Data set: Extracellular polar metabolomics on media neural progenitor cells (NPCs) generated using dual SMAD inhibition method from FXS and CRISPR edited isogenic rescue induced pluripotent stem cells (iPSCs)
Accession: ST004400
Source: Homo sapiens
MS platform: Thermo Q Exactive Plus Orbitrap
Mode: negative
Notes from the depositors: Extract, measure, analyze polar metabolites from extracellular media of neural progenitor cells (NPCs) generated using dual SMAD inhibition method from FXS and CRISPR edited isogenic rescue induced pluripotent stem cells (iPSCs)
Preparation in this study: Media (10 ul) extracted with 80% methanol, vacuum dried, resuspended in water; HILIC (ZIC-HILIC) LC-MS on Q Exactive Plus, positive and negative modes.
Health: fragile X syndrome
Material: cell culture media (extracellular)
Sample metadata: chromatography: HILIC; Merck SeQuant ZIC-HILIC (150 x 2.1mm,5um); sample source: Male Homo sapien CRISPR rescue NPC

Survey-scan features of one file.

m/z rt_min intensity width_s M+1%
164.082 8.82 1.1e5 7 -
196.062 8.82 1.1e5 7 -
119.060 8.82 1.1e5 9 -
199.062 8.82 1.0e5 9 -
108.055 8.82 9.7e4 7 -
204.088 8.82 9.6e4 7 -
156.056 8.82 9.5e4 7 -
94.950 8.82 9.3e4 17 -
199.073 8.82 9.2e4 9 -
191.093 8.82 9.0e4 6 -
203.056 8.82 8.4e4 14 -
162.077 8.82 8.1e4 13 -
185.046 8.82 8.0e4 9 -
182.046 8.82 7.1e4 11 -
352.997 8.82 7.1e4 9 -
72.992 8.82 7.0e4 19 -
136.935 8.82 6.7e4 14 -
96.044 8.82 6.4e4 9 -
162.030 8.82 6.0e4 6 -
370.869 8.85 3.2e5 29 28
135.030 8.85 2.1e5 11 -
148.032 8.85 1.3e5 14 -
172.965 8.85 1.2e5 12 -
126.019 8.85 8.5e4 14 -
154.959 8.85 7.5e4 17 -
176.082 8.85 6.7e4 6 -
167.057 8.85 6.1e4 13 -
293.891 8.87 3.2e5 19 -
294.888 8.87 2.3e5 19 -
312.899 8.87 1.6e5 20 -
78.973 8.87 1.0e5 68 -
408.957 8.87 7.3e4 10 18
365.979 8.87 8.7e4 19 -
94.991 8.89 1.4e5 9 -
372.866 8.89 6.7e4 30 -
102.037 8.89 6.6e4 12 -
165.066 8.89 6.4e4 16 -
134.959 8.89 5.6e4 6 -
112.050 8.92 2.7e5 7 -
152.034 8.92 6.7e4 13 -
182.963 8.92 5.9e4 10 -
519.938 8.94 1.6e5 13 32
532.135 8.94 1.3e5 16 30
136.990 8.94 7.3e4 36 -
131.090 8.94 6.3e4 35 -
441.961 8.97 5.2e5 17 24
192.013 8.97 2.5e5 17 -
180.066 8.97 6.8e4 39 -
84.044 8.97 5.8e4 14 -
146.027 8.99 4.1e5 22 -
211.999 8.99 2.3e5 17 -
167.034 8.99 6.7e4 6 -
168.009 9.01 8.6e4 12 -
327.962 9.01 8.1e4 12 -
249.985 9.04 2.3e5 12 -
94.991 9.04 1.4e5 6 -
260.024 9.04 1.3e5 13 18
229.998 9.04 8.2e4 13 -
94.986 9.04 6.9e4 10 -
274.105 9.04 5.0e5 10 15
278.999 9.06 1.6e5 13 -
118.021 9.06 1.4e5 14 -
403.025 9.06 6.1e4 10 -
91.029 9.09 6.0e5 10 -
133.050 9.09 3.9e5 35 -
187.062 9.09 2.4e5 10 -
160.051 9.09 2.2e5 16 -
119.024 9.09 2.1e5 6 -
296.038 9.09 1.1e5 21 -
200.093 9.09 1.0e5 13 -
169.051 9.09 7.6e4 14 -
182.046 9.09 6.5e4 13 -
176.046 9.09 6.3e4 9 -
158.126 9.09 5.8e4 29 -
185.154 9.09 5.7e4 17 -
77.968 9.11 4.9e5 12 -
108.019 9.11 3.8e5 6 -
135.049 9.11 3.2e5 37 -
107.024 9.11 3.2e5 10 -
197.006 9.11 2.1e5 16 -
177.077 9.11 2.0e5 12 -
135.030 9.11 1.9e5 9 -
146.035 9.11 1.8e5 14 -
190.073 9.11 1.8e5 19 -
213.089 9.11 1.7e5 17 -
116.024 9.11 1.7e5 9 -
214.073 9.11 1.6e5 17 -
426.968 9.11 1.5e5 13 -
114.018 9.11 1.4e5 22 -
150.030 9.11 1.3e5 16 -
138.066 9.11 1.3e5 23 -
183.067 9.11 1.3e5 12 -
162.077 9.11 1.3e5 4 -
148.062 9.11 1.2e5 19 -
138.030 9.11 1.2e5 4 -
123.019 9.11 1.2e5 17 -
211.073 9.11 1.2e5 20 -
152.046 9.11 1.1e5 27 -
120.019 9.11 1.1e5 10 -
191.057 9.11 9.3e4 14 -
164.082 9.11 9.3e4 12 -
153.030 9.11 8.7e4 14 -
185.082 9.11 8.4e4 13 -
178.061 9.11 8.3e4 10 -
110.043 9.11 7.5e4 12 -
191.093 9.11 7.4e4 10 -
203.093 9.11 7.4e4 16 -
203.056 9.11 7.4e4 12 -
205.072 9.11 7.3e4 12 -
199.073 9.11 6.6e4 14 -
170.081 9.11 6.5e4 10 -
94.976 9.13 2.1e5 4 -
504.946 9.13 1.3e5 14 23
163.024 9.13 6.2e4 6 -
150.041 9.13 5.8e4 10 -
330.980 9.16 6.1e4 9 -
377.086 9.18 1.1e5 13 -
172.965 9.18 9.9e4 7 -
172.969 9.18 8.1e4 22 -
154.086 9.18 7.5e4 40 -
176.057 9.18 6.9e4 16 -
192.022 9.18 5.8e4 26 -
91.029 9.21 5.1e5 7 -
172.949 9.21 1.2e5 13 -
166.061 9.21 9.2e4 10 -
158.035 9.21 8.3e4 16 -
166.050 9.21 8.0e4 37 -
135.067 9.21 6.5e4 12 -
96.055 9.21 6.4e4 10 -
165.077 9.21 6.4e4 6 -
126.019 9.21 6.3e4 7 -
209.030 9.23 1.4e5 19 -
221.067 9.23 6.5e4 16 -
150.937 9.23 6.2e4 13 -
80.964 9.25 5.2e5 19 -
94.987 9.25 8.8e4 12 -
94.975 9.28 2.1e5 6 -
146.064 9.28 6.8e4 12 -
239.016 9.28 4.8e5 14 8
260.999 9.28 9.1e4 14 -
172.949 9.30 1.5e5 14 -
120.011 9.30 9.9e4 16 -
156.954 9.30 7.9e4 6 -
136.935 9.30 7.8e4 23 -
95.012 9.30 6.4e4 17 -
130.022 9.33 6.1e4 10 -
154.050 9.33 6.0e4 20 -
198.954 9.33 5.9e4 7 -
118.004 9.35 6.5e4 7 -
132.038 9.35 6.3e4 17 -
241.012 9.35 6.1e4 10 -
150.041 9.35 5.7e4 6 -
77.968 9.37 4.8e5 7 -
210.931 9.37 3.8e5 99 -
372.866 9.37 9.5e4 30 -
76.971 9.37 6.3e4 9 -
173.961 9.37 6.0e4 12 -
135.030 9.40 1.5e5 16 -
111.055 9.40 7.7e4 23 -
311.902 9.42 3.0e5 96 -
94.976 9.42 2.4e5 7 -
187.108 9.42 1.1e5 13 -
79.956 9.42 8.5e4 27 -
307.151 9.43 7.0e5 12 15
286.912 9.43 4.8e5 96 -
91.029 9.45 6.4e5 10 -
77.968 9.45 5.3e5 10 -
78.966 9.45 4.4e5 13 -
133.040 9.45 2.2e5 7 -
185.082 9.45 1.3e5 7 -
364.889 9.45 1.2e5 30 30
169.051 9.45 1.1e5 6 -
162.077 9.45 8.9e4 9 -
152.970 9.45 6.8e4 26 -
215.093 9.45 6.5e4 6 -
227.104 9.45 6.4e4 6 -
224.094 9.45 6.3e4 6 -
370.869 9.47 4.5e5 95 -
294.888 9.47 3.2e5 95 -
172.965 9.47 1.6e5 17 -
134.959 9.47 9.8e4 27 -
232.937 9.47 6.1e4 9 -
103.002 9.49 5.1e5 14 -
288.909 9.49 2.2e5 96 -
109.028 9.49 8.8e4 36 -
172.969 9.49 8.4e4 17 -
137.986 9.49 5.6e4 16 -
162.959 9.52 9.7e4 92 -
156.066 9.52 6.9e4 24 -
80.964 9.54 5.2e5 12 -
94.992 9.54 1.5e5 4 -
94.970 9.54 1.1e5 12 -
228.915 9.54 7.8e4 39 -
170.081 9.54 6.6e4 43 -
213.078 9.54 6.3e4 16 -
198.954 9.54 5.8e4 6 -
116.071 9.57 4.9e5 204 -
186.078 9.57 4.5e5 6 -
162.066 9.57 3.6e5 6 -
194.939 9.57 3.6e5 99 -
